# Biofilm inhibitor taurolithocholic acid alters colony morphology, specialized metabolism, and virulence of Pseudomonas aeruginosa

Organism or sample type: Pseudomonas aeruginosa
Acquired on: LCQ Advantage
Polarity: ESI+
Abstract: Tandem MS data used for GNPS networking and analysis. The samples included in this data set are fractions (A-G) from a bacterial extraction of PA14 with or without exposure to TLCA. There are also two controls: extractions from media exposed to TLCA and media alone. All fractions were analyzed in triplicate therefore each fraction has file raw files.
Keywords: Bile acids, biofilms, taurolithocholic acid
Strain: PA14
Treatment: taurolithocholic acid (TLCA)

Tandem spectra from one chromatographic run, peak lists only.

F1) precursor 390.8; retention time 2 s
M/Z|I
148.9|1.00
166.7|0.59
260.3|0.27
278.6|0.76

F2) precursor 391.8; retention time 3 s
M/Z|I
112.4|0.07
148.9|1.00
166.7|0.46
259.3|0.08
260.3|0.29
278.6|0.85
279.8|0.05

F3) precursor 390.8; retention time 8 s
M/Z|I
112.4|0.05
148.9|1.00
166.7|0.39
260.2|0.18
277.8|0.04
278.6|0.69

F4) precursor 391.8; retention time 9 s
M/Z|I
112.5|0.05
148.9|1.00
166.7|0.38
260.3|0.39
277.9|0.05
278.7|0.76
279.6|0.07

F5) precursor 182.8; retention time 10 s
M/Z|I
98.8|0.06
126.6|0.12
154.7|1.00
182.7|0.10

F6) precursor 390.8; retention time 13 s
M/Z|I
148.9|1.00
166.7|0.53
260.5|0.15
278.7|0.59

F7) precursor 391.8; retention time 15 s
M/Z|I
148.9|1.00
166.7|0.55
259.2|0.05
260.3|0.33
278.6|0.90
279.6|0.10

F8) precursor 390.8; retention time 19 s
M/Z|I
148.9|1.00
166.6|0.48
260.3|0.18
278.6|0.61

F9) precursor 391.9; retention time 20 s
M/Z|I
148.9|1.00
149.9|0.04
166.7|0.43
259.6|0.05
260.3|0.34
278.7|0.94
279.7|0.07

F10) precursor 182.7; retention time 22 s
M/Z|I
126.5|0.11
153.8|0.05
154.7|1.00
182.8|0.11

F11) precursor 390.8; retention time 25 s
M/Z|I
148.9|1.00
166.7|0.58
260.3|0.20
278.6|0.83

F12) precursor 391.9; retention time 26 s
M/Z|I
148.9|1.00
149.9|0.04
166.7|0.56
259.6|0.07
260.5|0.34
278.1|0.07
278.7|0.80
279.7|0.06

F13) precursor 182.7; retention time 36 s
M/Z|I
126.6|0.13
154.7|1.00
182.7|0.10

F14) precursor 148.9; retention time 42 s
M/Z|I
85.8|0.23
92.8|0.13
130.7|0.07
148.8|1.00

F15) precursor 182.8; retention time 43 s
M/Z|I
126.8|0.15
154.7|1.00
164.7|0.05
182.6|0.11

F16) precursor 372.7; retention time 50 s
M/Z|I
146.0|0.04
354.9|0.12
355.7|1.00
356.8|0.57

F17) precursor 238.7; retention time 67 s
M/Z|I
119.0|0.15
162.8|1.00
192.6|0.05
220.9|0.10
225.1|0.24

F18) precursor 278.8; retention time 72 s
M/Z|I
148.6|0.68
166.7|0.60
204.5|1.00
242.9|0.14
261.0|0.07

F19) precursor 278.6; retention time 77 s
M/Z|I
148.8|0.39
166.6|0.14
204.6|1.00
222.9|0.18
278.2|0.17

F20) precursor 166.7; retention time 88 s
M/Z|I
96.7|0.30
100.7|0.16
104.8|0.37
120.9|0.04
134.5|0.31
138.6|0.36
148.3|1.00

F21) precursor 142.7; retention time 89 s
M/Z|I
56.9|0.05
96.7|0.32
106.9|0.15
124.6|1.00

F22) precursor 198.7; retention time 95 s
M/Z|I
96.8|0.68
110.7|0.65
124.7|0.25
138.8|0.35
140.7|0.40
156.6|0.87
162.7|0.93
180.5|1.00
198.8|0.25

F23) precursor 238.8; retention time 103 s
M/Z|I
90.9|0.25
138.1|0.05
162.8|1.00
176.6|0.07
220.7|0.11
238.9|0.14

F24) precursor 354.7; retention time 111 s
M/Z|I
266.5|0.54
284.6|1.00
286.8|0.39
301.9|0.06
354.9|0.39

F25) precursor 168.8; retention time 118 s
M/Z|I
78.7|0.14
80.6|0.22
98.3|0.07
105.8|0.57
106.7|0.06
122.3|0.18
126.8|0.09
132.0|0.04
132.7|0.17
150.6|1.00
169.0|0.39

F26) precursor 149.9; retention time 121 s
M/Z|I
121.2|1.00
150.0|0.41

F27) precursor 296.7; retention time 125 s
M/Z|I
148.7|0.33
172.5|0.08
182.6|0.52
246.5|1.00
260.8|0.54
277.7|0.18
278.8|0.30
281.0|0.43
296.7|0.16

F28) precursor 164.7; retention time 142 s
M/Z|I
89.8|0.28
102.0|0.09
104.3|0.20
104.9|0.09
107.4|0.08
117.5|0.09
119.8|0.09
120.6|0.15
131.7|0.58
132.7|1.00
133.5|0.23
134.5|0.09
136.9|0.24
145.8|0.07
146.6|0.17
147.7|0.10
149.5|0.32
150.5|0.86

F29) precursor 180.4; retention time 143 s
M/Z|I
95.7|0.09
104.7|0.09
118.6|0.07
121.0|0.05
122.7|0.06
147.8|0.06
148.6|0.30
150.3|0.08
151.7|0.07
152.6|0.26
160.7|0.06
162.7|1.00
166.3|0.21

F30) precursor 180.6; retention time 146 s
M/Z|I
96.7|0.12
98.6|0.15
104.8|0.14
105.6|0.13
119.8|0.04
122.8|0.15
134.8|0.10
148.4|0.20
162.6|1.00
163.9|0.30
166.5|0.29
168.8|0.07
180.9|0.76

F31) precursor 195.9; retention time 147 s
M/Z|I
163.6|1.00
166.7|0.04
180.6|0.09
181.4|0.38
196.0|0.06

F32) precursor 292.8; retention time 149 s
M/Z|I
119.8|0.43
180.4|0.41
197.0|0.29
218.7|0.47
258.9|0.18
264.7|0.12
266.6|0.19
273.7|0.18
274.6|1.00
283.3|0.20
290.9|0.15
293.0|0.34

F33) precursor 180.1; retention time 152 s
M/Z|I
105.9|0.05
106.7|0.14
122.7|0.20
137.8|0.18
148.6|0.14
162.6|1.00
164.4|0.18
165.7|0.12
166.5|0.07
179.9|0.25

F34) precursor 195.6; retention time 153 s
M/Z|I
88.5|0.10
107.7|0.05
116.7|0.09
132.0|0.09
132.6|0.13
149.5|0.11
150.6|0.08
162.9|1.00
163.7|0.92
165.8|0.06
166.7|0.06
176.4|0.16
178.6|0.26
179.7|0.19
180.6|0.62
181.5|0.63
195.9|0.44

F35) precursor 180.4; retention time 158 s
M/Z|I
94.7|0.14
122.7|0.60
135.6|0.11
138.7|0.23
144.9|0.04
147.7|0.33
148.5|0.26
149.5|0.15
161.7|0.12
162.6|1.00
164.5|0.31
165.6|0.35

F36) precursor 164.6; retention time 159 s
M/Z|I
105.6|0.21
117.6|0.15
118.5|0.20
119.6|0.19
131.5|0.31
132.6|1.00
133.6|0.34
134.8|0.06
138.8|0.21
145.9|0.13
147.8|0.19
149.6|0.38
150.4|0.71
164.8|0.23

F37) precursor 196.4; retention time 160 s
M/Z|I
163.5|1.00
167.6|0.05
178.4|0.13
181.4|0.60

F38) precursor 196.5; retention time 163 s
M/Z|I
146.5|0.04
160.6|0.05
163.6|1.00
164.5|0.05
178.8|0.08
180.1|0.07
181.3|0.70

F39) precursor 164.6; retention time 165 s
M/Z|I
104.7|0.08
107.9|0.06
119.7|0.11
120.4|0.14
131.5|0.32
132.5|1.00
133.5|0.25
136.6|0.13
149.5|0.35
150.4|0.59
164.7|0.18

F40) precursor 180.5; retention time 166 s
M/Z|I
122.8|0.16
133.6|0.05
147.2|0.10
148.8|0.79
152.0|0.05
161.7|0.10
162.8|1.00
165.6|0.13
166.5|0.28
180.9|0.15

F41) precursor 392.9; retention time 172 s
M/Z|I
148.9|1.00
149.9|0.35
166.6|0.27
167.7|0.14
260.3|0.28
261.3|0.23
278.6|0.43
279.6|0.69
280.8|0.10
311.8|0.06
325.7|0.05

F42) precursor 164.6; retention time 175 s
M/Z|I
103.6|0.07
104.9|0.15
107.6|0.06
120.6|0.07
132.7|0.62
133.5|0.15
135.5|0.11
148.9|0.07
149.7|0.25
150.5|1.00
159.7|0.05
164.5|0.16

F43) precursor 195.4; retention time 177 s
M/Z|I
132.7|0.30
140.8|0.08
146.7|0.07
150.5|0.24
152.7|0.12
159.7|0.06
161.0|0.16
162.7|1.00
163.7|0.07
166.6|0.08
168.7|0.05
176.7|0.14
177.7|0.08
180.2|0.46
181.4|0.19

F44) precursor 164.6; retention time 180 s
M/Z|I
89.6|0.12
104.8|0.11
106.5|0.22
116.5|0.06
117.6|0.05
119.7|0.04
122.8|0.09
131.7|0.15
132.7|1.00
133.5|0.56
134.5|0.08
146.0|0.10
146.6|0.04
149.6|0.38
150.5|0.97
160.9|0.11
164.7|0.26

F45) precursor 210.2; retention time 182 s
M/Z|I
153.0|0.09
164.8|0.05
176.6|0.15
177.7|0.52
192.5|1.00
195.5|0.22

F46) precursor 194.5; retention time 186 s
M/Z|I
114.6|0.10
156.4|0.11
160.6|0.09
161.6|0.69
162.7|0.19
165.7|0.09
166.6|0.11
174.7|0.10
176.5|0.25
179.6|1.00
194.8|0.47

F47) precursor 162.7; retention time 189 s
M/Z|I
100.9|0.12
104.8|0.10
106.7|0.47
115.8|0.28
116.5|0.07
118.7|0.39
129.9|0.17
130.7|0.24
131.6|0.17
134.8|0.08
144.7|0.42
145.5|0.05
148.6|0.13
162.7|1.00

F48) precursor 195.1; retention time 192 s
M/Z|I
88.3|0.11
105.8|0.12
106.7|0.05
132.6|0.15
148.6|0.08
158.8|0.11
162.6|1.00
166.8|0.05
176.4|0.20
180.4|0.96
193.0|0.10

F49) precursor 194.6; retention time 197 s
M/Z|I
88.8|0.05
92.7|0.10
108.9|0.07
136.5|0.08
138.6|0.08
152.7|0.20
158.7|0.11
161.6|0.79
162.6|0.30
166.8|0.12
176.8|0.28
178.6|0.28
179.5|1.00
185.8|0.13
194.7|0.29

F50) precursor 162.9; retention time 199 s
M/Z|I
78.4|0.06
88.8|0.11
99.3|0.06
100.5|0.08
104.9|0.08
106.7|0.28
118.7|0.16
119.8|0.10
130.6|0.55
131.4|0.13
133.4|0.19
134.8|0.15
145.8|0.10
148.5|0.51
149.6|0.12
154.5|0.06
162.7|1.00

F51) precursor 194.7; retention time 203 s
M/Z|I
134.7|0.04
135.5|0.05
138.6|0.04
150.7|0.05
161.7|0.78
162.6|0.43
176.9|0.21
179.5|1.00
194.9|0.12

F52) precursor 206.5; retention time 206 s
M/Z|I
100.8|0.14
117.8|0.20
129.2|0.05
133.0|0.07
135.8|0.08
160.1|0.11
163.9|0.19
178.6|1.00
188.7|0.31
191.5|0.71
192.5|0.21

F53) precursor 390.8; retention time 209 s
M/Z|I
148.9|1.00
166.7|0.34
260.4|0.12
278.0|0.04
278.7|0.49

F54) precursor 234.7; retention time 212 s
M/Z|I
87.8|0.03
147.9|0.03
162.1|0.02
165.7|0.04
172.5|0.04
175.8|0.04
181.7|0.05
188.6|0.02
189.7|0.01
192.9|0.13
201.8|0.03
202.7|0.06
206.5|0.07
211.4|0.05
216.9|0.18
220.6|0.02
221.4|0.02
234.9|1.00

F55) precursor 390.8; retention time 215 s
M/Z|I
148.9|1.00
166.7|0.51
260.3|0.19
278.6|0.57

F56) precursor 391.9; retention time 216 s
M/Z|I
112.6|0.08
148.9|1.00
166.7|0.44
259.5|0.07
260.4|0.35
278.6|0.97
279.6|0.04

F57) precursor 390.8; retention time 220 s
M/Z|I
148.9|1.00
166.6|0.55
260.4|0.18
278.6|0.87

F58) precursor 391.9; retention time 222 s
M/Z|I
112.5|0.07
148.9|0.97
149.8|0.06
166.7|0.43
260.4|0.27
278.7|1.00

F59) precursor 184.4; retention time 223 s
M/Z|I
96.9|0.15
110.6|0.07
111.7|0.07
113.9|0.10
126.9|0.06
128.6|0.17
147.6|0.10
152.3|0.04
154.6|0.56
155.7|0.70
156.8|0.12
166.7|1.00
170.6|0.22

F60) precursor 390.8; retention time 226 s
M/Z|I
112.5|0.05
148.8|1.00
166.7|0.48
260.3|0.28
278.7|0.68

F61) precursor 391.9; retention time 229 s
M/Z|I
148.9|0.96
149.9|0.06
166.7|0.42
260.3|0.38
278.7|1.00
279.8|0.06

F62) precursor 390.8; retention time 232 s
M/Z|I
112.5|0.05
148.9|1.00
166.6|0.50
259.8|0.05
260.5|0.16
278.6|0.66

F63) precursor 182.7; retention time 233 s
M/Z|I
126.6|0.10
154.7|1.00
182.7|0.11

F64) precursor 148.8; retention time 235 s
M/Z|I
115.9|0.05
116.6|1.00
119.5|0.05
120.6|0.08
131.8|0.15
134.3|0.54
138.7|0.05
148.9|0.67

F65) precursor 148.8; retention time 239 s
M/Z|I
102.1|0.06
106.7|0.05
116.5|1.00
130.6|0.12
134.2|0.56
138.5|0.13
141.9|0.18
148.9|0.59

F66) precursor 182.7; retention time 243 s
M/Z|I
126.6|0.11
154.7|1.00
182.7|0.10

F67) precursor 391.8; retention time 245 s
M/Z|I
112.4|0.07
148.9|0.98
166.6|0.54
259.2|0.05
260.4|0.42
278.6|1.00
279.8|0.05

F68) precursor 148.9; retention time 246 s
M/Z|I
116.5|1.00
120.6|0.15
130.5|0.08
134.4|0.19
148.8|0.43

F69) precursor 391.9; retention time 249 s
M/Z|I
112.4|0.05
148.9|0.96
149.8|0.05
166.6|0.36
260.3|0.49
278.6|1.00
279.7|0.06

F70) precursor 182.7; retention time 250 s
M/Z|I
126.6|0.11
154.7|1.00
182.7|0.15

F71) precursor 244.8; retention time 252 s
M/Z|I
180.9|1.00
226.7|0.31
244.6|0.11

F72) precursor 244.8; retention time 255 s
M/Z|I
180.9|1.00
226.8|0.21
244.8|0.11

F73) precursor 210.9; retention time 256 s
M/Z|I
96.9|0.07
123.1|0.02
132.7|0.01
140.7|0.02
148.8|0.25
154.7|0.02
157.6|0.01
166.9|0.05
174.5|0.02
178.7|0.02
180.6|0.02
184.0|0.01
193.2|0.03
195.4|0.04
196.7|0.03
202.3|0.01
210.8|1.00

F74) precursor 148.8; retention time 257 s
M/Z|I
72.7|0.12
101.7|0.04
104.6|0.10
116.5|1.00
120.6|0.10
129.5|0.09
130.7|0.19
134.5|0.26
148.9|0.39
